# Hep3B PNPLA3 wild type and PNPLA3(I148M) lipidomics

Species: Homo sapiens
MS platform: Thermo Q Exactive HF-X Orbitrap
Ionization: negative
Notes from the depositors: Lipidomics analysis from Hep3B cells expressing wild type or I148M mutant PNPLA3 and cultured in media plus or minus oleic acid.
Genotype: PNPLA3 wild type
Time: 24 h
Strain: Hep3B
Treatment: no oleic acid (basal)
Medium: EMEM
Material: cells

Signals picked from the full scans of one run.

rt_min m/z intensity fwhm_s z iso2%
15.84 1120.7721 6.9e4 5 - -
15.84 236.1051 6.9e4 17 - -
15.84 1010.6340 5.7e4 16 - -
15.84 482.3359 5.2e4 12 - -
15.84 295.2278 4.8e4 19 - -
15.84 373.0499 4.5e4 67 - -
15.84 242.9944 4.1e4 13 - -
15.84 815.5644 3.9e4 23 - -
15.86 818.6282 3.1e5 6 1 39
15.86 691.5682 1.3e5 7 1 -
15.86 795.6355 1.0e5 47 - -
15.86 481.3322 9.7e4 22 - -
15.86 846.6502 8.2e4 4 - -
15.86 964.6314 8.1e4 6 1 -
15.86 407.1686 7.7e4 57 - -
15.86 727.6478 6.3e4 23 - -
15.86 595.3248 5.2e4 5 - -
15.88 1198.8038 1.3e5 6 1 44
15.88 1189.7654 1.1e5 13 - -
15.88 1222.8040 8.9e4 6 1 -
15.88 214.3749 8.3e4 12 - -
15.88 678.6044 5.6e4 6 - -
15.89 760.5131 4.9e4 17 - -
15.90 916.6011 9.0e4 6 1 -
15.90 650.5174 4.7e4 55 - -
15.92 900.5991 3.7e4 19 - -
15.93 870.6213 1.0e5 13 1 -
15.93 530.3098 4.4e4 32 - -
15.93 498.1531 4.4e4 32 - -
15.93 299.2591 4.4e4 14 - -
15.95 845.6675 4.9e4 5 - -
15.97 874.6285 1.0e5 7 1 -
15.97 821.6310 6.5e4 22 1 46
15.97 780.5930 4.4e4 6 - -
15.97 1030.6089 4.4e4 18 - -
15.98 868.6451 1.7e5 22 1 -
15.99 918.6234 2.7e5 13 1 -
15.99 708.5776 8.6e4 11 1 -
16.01 640.5889 8.3e4 7 1 -
16.02 778.6182 1.9e5 6 1 -
16.02 883.6916 1.6e5 20 - -
16.02 710.6278 1.1e5 6 1 -
16.02 862.6452 1.1e5 24 - -
16.02 1029.6059 6.4e4 15 - -
16.02 825.6322 6.1e4 29 - -
16.02 1075.8848 4.8e4 74 - -
16.02 783.6145 4.7e4 19 - -
16.02 945.6405 4.4e4 19 1 -
16.02 983.6143 4.3e4 30 1 -
16.02 916.6295 4.3e4 4 - -
16.04 771.6369 3.5e5 21 1 -
16.04 886.6549 2.6e5 23 1 -
16.04 967.6352 2.3e5 21 1 23
16.04 894.6609 9.0e4 19 1 -
16.04 961.6192 9.0e4 19 1 -
16.04 858.6293 6.8e4 7 - -
16.04 1036.6262 6.2e4 21 - -
16.04 1277.8438 4.8e4 9 1 -
16.04 929.6298 3.8e4 22 - -
16.05 831.7316 6.0e4 7 - -
16.05 1103.6096 5.9e4 21 - -
16.05 920.6313 5.4e4 12 - -
16.05 1097.5926 4.0e4 21 - -
16.07 884.6942 1.0e5 21 1 -
16.08 1451.8607 3.0e5 6 1 38
16.08 668.5763 1.9e5 5 1 39
16.08 695.5950 1.4e5 6 1 -
16.08 1337.8666 1.2e5 11 1 -
16.08 1004.7252 1.2e5 7 1 -
16.08 473.2825 8.3e4 32 - -
16.08 773.6442 8.1e4 25 - -
16.08 1539.3500 5.4e4 5 - -
16.08 1519.8452 5.2e4 5 1 -
16.10 632.5990 1.4e5 6 1 -
16.10 1373.8439 5.5e4 6 - -
16.10 486.9968 5.5e4 36 - -
16.10 221.1544 5.3e4 50 - -
16.10 692.6190 4.7e4 13 - -
16.11 1095.8535 2.5e5 72 1 -
16.11 769.5711 1.7e5 73 - -
16.11 792.5860 1.6e5 6 1 -
16.11 776.6026 1.4e5 5 1 -
16.11 808.6674 1.4e5 6 1 -
16.11 1035.6230 1.2e5 21 - -
16.11 1150.7828 7.7e4 6 1 -
16.11 795.5882 6.4e4 47 - -
16.11 928.6262 6.2e4 24 - -
16.11 757.6474 5.2e4 55 - -
16.11 760.6068 4.7e4 19 - -
16.11 662.6092 4.5e4 5 - -
16.11 215.1285 4.2e4 48 - -
16.11 861.5958 3.8e4 20 - -
16.11 1044.8569 3.7e4 46 - -
16.13 890.5890 3.4e5 7 1 19
16.13 708.6155 1.1e5 5 1 -
16.13 958.5752 9.8e4 5 1 -
16.13 769.6238 6.7e4 5 - -
16.13 845.6519 5.6e4 7 - -
16.14 1264.7753 9.2e4 5 1 -
16.14 1104.6128 5.0e4 19 - -
16.14 743.6342 4.6e4 31 - -
16.14 1026.5631 4.1e4 5 - -
16.14 741.5695 3.8e4 14 - -
16.16 936.6714 1.2e5 20 1 -
16.16 811.5813 1.1e5 48 - -
16.16 629.4431 5.4e4 18 - -
16.16 829.5910 4.3e4 35 - -
16.16 841.6274 3.8e4 37 - -
16.17 1206.8100 2.6e5 6 1 28
16.17 752.6021 1.1e5 6 1 -
16.17 710.6506 5.7e4 12 - -
16.17 1510.9362 3.8e4 9 - -
16.19 1274.7967 4.5e4 4 - -
16.19 902.6099 4.3e4 20 - -
16.20 764.6030 2.4e5 6 1 -
16.20 696.6159 1.2e5 7 1 -
16.20 778.6394 9.4e4 12 - -
16.22 748.6171 4.0e4 13 - -
16.22 1017.8373 3.7e4 7 - -
16.23 1307.8549 1.4e5 4 1 -
16.26 708.5770 5.7e4 7 - -
16.26 640.5898 4.8e4 6 - -
16.26 874.6652 4.6e4 13 1 -
16.28 704.6208 2.7e5 6 1 13
16.28 868.6885 1.3e5 7 1 -
16.28 830.6751 1.1e5 5 - -
16.28 987.6338 1.0e5 15 1 -
16.28 669.5797 9.0e4 9 1 -
16.28 744.5972 4.4e4 66 - -
16.28 315.2539 3.8e4 56 - -
16.29 894.6220 3.1e5 11 1 18
16.29 772.6075 1.9e5 4 1 -
16.29 642.5601 8.8e4 9 1 56
16.29 606.5834 7.4e4 6 - -
16.31 778.6189 1.1e5 4 1 -
16.31 920.6372 9.9e4 13 - -
16.31 847.6485 6.7e4 12 1 -
16.31 812.5852 5.9e4 73 - -
16.31 971.6556 5.3e4 11 - -
16.31 1056.6251 4.5e4 16 - -
16.32 797.6553 3.3e5 15 1 23
16.32 993.6508 2.7e5 19 1 25
16.32 710.6278 1.1e5 4 1 -
16.32 866.5902 9.9e4 8 - -
16.32 684.6154 7.5e4 8 - -
16.32 941.6373 5.8e4 14 1 -
16.32 1123.6077 5.0e4 17 - -
16.32 1670.3535 4.4e4 7 1 -
16.32 1076.8875 3.8e4 45 - -
16.32 1265.6001 3.8e4 13 - -
16.34 1034.7366 2.1e5 7 1 23
16.34 734.5923 7.7e4 7 - -
16.34 1197.6124 3.8e4 27 1 -
16.34 1191.5936 3.7e4 17 1 -
16.35 1061.6377 1.4e5 19 1 25
16.35 1129.6242 7.5e4 19 1 -
16.35 1055.6213 5.6e4 17 - -
16.35 921.6425 4.9e4 7 - -
16.35 909.6888 4.0e4 14 - -
16.38 983.8407 1.3e5 8 1 27
16.38 1051.8269 1.3e5 6 1 26
16.38 1175.8172 4.7e4 5 1 -
16.38 1007.8976 4.6e4 27 - -
16.39 850.6333 8.7e4 8 1 -
16.39 1221.8202 8.2e4 7 1 -
16.39 778.6388 6.2e4 9 - -
16.41 1134.7861 2.6e5 6 1 26
16.41 1170.7657 1.4e5 6 1 63
16.41 1264.7504 6.1e4 5 1 -
16.41 1197.7837 5.7e4 4 1 -
16.41 1333.7470 4.3e4 4 - -
16.42 1316.7675 1.9e5 6 1 35
16.42 1384.7533 6.6e4 6 1 -
16.42 1310.7499 5.1e4 4 - -
16.42 1994.4702 4.4e4 5 - -
16.44 760.6082 2.9e5 5 1 -
16.44 830.6074 1.8e5 7 1 -
16.44 812.6193 5.2e4 10 - -
16.44 500.4387 4.4e4 57 - -
16.45 692.6202 3.4e5 5 1 -
16.45 753.5325 5.2e4 7 - -
16.47 910.6596 3.2e5 8 1 31
16.47 796.6682 9.2e4 7 - -
16.47 1494.9396 5.3e4 10 1 -
16.47 249.0339 4.4e4 19 - -
16.48 685.5441 9.5e4 4 - -
16.48 695.5952 8.7e4 6 1 -
16.48 632.5988 8.1e4 6 1 -
16.48 670.5745 5.0e4 4 - -
16.48 248.9451 4.8e4 21 - -
16.48 482.3355 4.0e4 11 - -
16.50 874.7006 3.2e5 6 1 22
16.50 668.5765 1.3e5 6 - -
16.50 939.6802 5.8e4 22 1 -
16.50 248.8883 4.3e4 13 - -
16.51 898.6995 7.8e4 5 1 -
16.51 942.6874 5.1e4 4 1 -
16.51 978.6455 3.9e4 6 - -
16.53 871.6916 3.2e5 21 - -
16.53 1291.8620 1.3e5 7 1 30
16.56 1165.7663 8.8e4 10 1 27
16.56 730.5771 6.0e4 7 1 -
16.56 708.6151 4.7e4 4 - -
16.57 824.6183 2.4e5 8 1 -
16.57 835.6816 5.4e4 17 - -
16.57 776.6026 4.4e4 6 - -
16.59 719.5867 8.1e4 20 - -
16.59 895.6653 3.8e4 9 - -
16.60 756.5915 2.7e5 8 1 15
16.62 624.5937 1.7e5 5 - -
16.62 786.6020 1.0e5 11 - -
16.63 728.6413 2.2e5 5 1 19
16.63 734.5927 1.4e5 5 - -
16.63 387.1027 4.3e4 29 - -
16.63 239.1287 3.9e4 20 - -
16.65 848.6169 3.0e5 6 1 -
16.65 796.6295 2.3e5 6 - -
16.65 666.6039 1.8e5 5 - -
16.65 1397.8879 7.0e4 8 1 -
16.66 744.6136 2.7e5 5 - -
16.66 214.3756 1.0e5 19 - -
16.66 894.6622 7.5e4 18 - -
16.66 787.6064 6.9e4 7 - -
16.66 718.6150 6.6e4 5 - -
16.66 830.5931 6.5e4 43 - -
16.66 692.2792 5.9e4 4 - -
16.66 697.9620 5.1e4 5 - -
16.66 468.8967 4.7e4 11 - -
16.66 687.3386 4.3e4 4 - -
16.66 854.5922 4.0e4 8 - -
16.67 722.5916 9.4e4 5 1 -
16.67 654.6059 9.2e4 6 1 -
16.67 972.7358 8.6e4 6 1 -
16.67 692.9465 6.5e4 4 - -
16.67 1340.2405 6.4e4 4 1 -
16.67 367.9066 4.1e4 86 - -
16.69 1086.7289 8.1e4 6 1 -
16.69 720.5895 4.7e4 16 - -
16.69 1194.8088 3.8e4 5 - -
16.71 896.6365 1.1e5 14 - -
16.71 1139.7499 3.7e4 8 - -
16.72 836.6175 3.2e5 6 1 18
16.72 874.5938 3.8e4 7 - -
16.74 940.6710 1.6e5 5 1 -
16.74 991.9027 1.1e5 6 1 24
16.74 862.6562 6.1e4 4 1 37
16.74 1001.8417 5.9e4 6 1 -
16.75 826.6778 1.9e5 4 1 -
16.75 1059.8907 1.3e5 5 1 19
16.75 1125.8479 4.5e4 6 1 56
16.75 732.5913 4.4e4 11 - -
16.77 982.6539 7.1e4 22 1 -
16.77 778.6394 6.1e4 22 - -
16.78 758.6077 1.2e5 9 1 -
16.78 897.6419 7.3e4 14 - -
16.79 950.6915 1.2e5 4 1 -
16.79 1182.8098 1.1e5 6 1 -
16.79 858.6265 7.9e4 25 - -
16.79 1049.6379 6.8e4 18 1 -
16.79 797.6496 4.1e4 14 - -
16.81 981.6506 1.2e5 16 - -
16.81 640.5814 5.7e4 4 - -
16.81 975.6337 3.8e4 15 - -
16.82 780.5822 2.8e5 6 1 -
16.82 785.6525 1.4e5 18 1 -
16.82 678.6040 7.6e4 5 1 -
16.82 678.5485 5.5e4 24 - -
16.82 752.6417 5.4e4 5 - -
16.82 1044.8569 4.0e4 18 1 -
16.84 723.4979 4.7e4 16 - -
16.84 900.6528 4.3e4 13 - -
16.84 1117.6252 4.2e4 16 1 -
16.85 718.6362 2.8e5 6 1 12
16.85 786.6258 2.3e5 6 1 -
16.85 850.6337 5.3e4 8 - -
16.87 809.6395 9.9e4 8 1 -
16.87 741.6521 9.3e4 7 1 -
16.89 1057.7488 1.1e5 10 1 29
16.89 766.6192 7.9e4 8 - -
16.90 763.6042 1.1e5 15 - -
16.90 241.9960 9.7e4 47 - -
16.90 728.6421 4.5e4 8 - -
16.90 796.6310 4.2e4 12 - -
16.92 826.6339 3.3e5 8 1 14
16.92 1083.7631 1.0e5 10 1 32
16.93 748.6079 3.6e5 6 1 11
16.93 824.6190 7.9e4 8 - -
16.93 297.0592 5.0e4 23 - -
16.93 808.6239 3.8e4 7 - -
16.95 680.6200 3.4e5 5 1 14
16.95 1194.8098 1.4e5 7 1 27
16.95 706.6360 1.0e5 6 1 -
16.95 774.6233 9.7e4 6 1 -
16.95 218.8776 6.3e4 36 - -
16.95 275.0764 5.6e4 46 - -
16.95 936.6711 4.0e4 15 - -
16.98 368.9615 8.4e4 24 - -
16.98 764.6095 4.6e4 8 - -
16.99 942.6194 7.0e4 5 - -
16.99 248.8874 4.1e4 34 - -
16.99 582.5306 3.8e4 10 - -
17.01 311.1686 2.7e5 474 1 -
17.01 206.9421 4.4e4 45 - -
17.02 847.6629 3.1e5 4 - -
17.02 848.6567 2.9e5 5 1 -
17.02 992.6634 2.8e5 5 1 21
17.02 747.6156 1.8e5 74 - -
17.02 236.9300 1.4e5 223 - -
17.02 970.6670 1.2e5 5 1 -
17.02 1060.6490 1.2e5 5 - -
17.02 230.9313 7.5e4 48 - -
17.02 942.7252 7.1e4 5 - -
17.04 228.9054 2.6e5 51 - -
17.04 887.7133 1.0e5 20 - -
17.04 473.2827 7.4e4 6 - -
17.04 940.6486 7.3e4 5 - -
17.04 986.6466 6.9e4 4 - -
17.04 582.8806 5.4e4 19 - -
17.04 204.9700 5.0e4 10 - -
17.04 326.1876 4.9e4 78 - -
17.04 861.5944 4.1e4 33 - -
17.04 285.2072 3.9e4 13 - -
17.06 766.6176 2.2e5 6 1 -
17.06 698.6307 1.9e5 5 - -
17.06 214.3775 1.3e5 7 - -
17.06 1411.9032 1.1e5 6 - -
17.06 771.6395 9.0e4 6 - -
17.06 657.4746 8.4e4 13 - -
17.06 385.9388 5.5e4 24 - -
17.06 302.8300 5.0e4 7 - -
17.06 203.9406 4.5e4 54 - -
17.07 1330.2111 6.0e4 4 1 -
17.07 274.9769 5.8e4 52 - -
17.07 1341.2444 5.3e4 4 - -
17.07 841.6271 5.2e4 10 - -
17.07 400.9092 5.2e4 18 - -
17.07 242.9944 5.1e4 37 - -
17.07 697.9626 4.5e4 4 - -
17.07 313.1647 4.1e4 6 - -
17.09 778.6119 8.9e4 4 1 -
17.09 744.5975 5.4e4 56 - -
17.09 229.9055 5.3e4 5 - -
17.09 588.8980 5.2e4 32 - -
17.09 920.6760 4.9e4 25 - -
17.09 269.2123 4.1e4 45 - -
17.09 692.8555 4.0e4 3 - -
17.09 271.1917 3.8e4 6 - -
17.10 1412.9077 9.2e4 6 1 -
17.10 1009.7472 8.0e4 12 1 -
17.10 953.6941 7.9e4 15 1 -
17.10 265.1480 4.9e4 14 - -
17.12 736.5837 7.5e4 5 - -
17.12 873.6945 3.8e4 4 - -
17.12 1224.8201 3.7e4 4 - -
17.13 843.5929 1.2e5 8 - -
17.13 983.7316 7.3e4 13 1 -
17.13 720.5904 5.2e4 35 - -
17.15 520.9100 1.4e5 48 - -
17.19 736.6121 2.6e5 5 1 11
17.19 668.6204 2.6e5 6 1 11
17.19 696.6075 7.9e4 5 - -
17.19 723.6262 7.8e4 5 - -
17.19 697.6107 5.8e4 5 1 -
17.21 762.6009 2.0e5 6 - -
17.21 249.0303 3.7e4 15 - -
17.25 918.6187 2.4e5 6 1 18
17.25 872.6386 1.7e5 20 1 -
17.25 986.6058 7.7e4 7 1 -
17.25 658.4777 3.7e4 21 - -
17.27 888.6708 2.3e5 30 1 -
17.27 914.6864 1.7e5 19 1 -
17.27 778.6382 8.6e4 14 - -
17.27 695.6380 7.3e4 5 - -
17.27 812.5854 5.0e4 32 - -
17.28 876.6460 3.4e5 5 1 19
17.28 801.6758 7.7e4 11 - -
17.28 685.5056 7.2e4 23 - -
17.28 870.7053 6.5e4 5 - -
17.28 911.7054 5.7e4 19 - -
17.28 1011.6400 5.3e4 15 1 -
17.28 852.3930 4.3e4 15 - -
17.30 1029.8699 1.1e5 23 1 -
17.30 1001.8405 1.1e5 5 1 52
17.30 214.3755 8.9e4 25 - -
17.30 820.6448 8.6e4 16 1 -
17.30 859.7695 8.1e4 14 - -
17.30 943.6527 7.5e4 15 1 -
17.30 917.6503 6.6e4 16 - -
17.30 860.7913 6.1e4 11 - -
17.30 1125.8497 6.0e4 5 1 -
17.30 481.3324 5.9e4 21 - -
17.30 1079.6288 4.6e4 17 - -
17.30 1261.5959 4.4e4 18 - -
17.31 991.9014 1.9e5 6 1 27
17.31 244.9852 1.5e5 434 - -
17.31 1131.6406 1.3e5 16 - -
17.31 868.6051 6.6e4 11 - -
17.31 1058.6407 6.4e4 13 - -
17.31 1267.6151 5.0e4 16 - -
17.31 1194.6145 4.4e4 14 - -
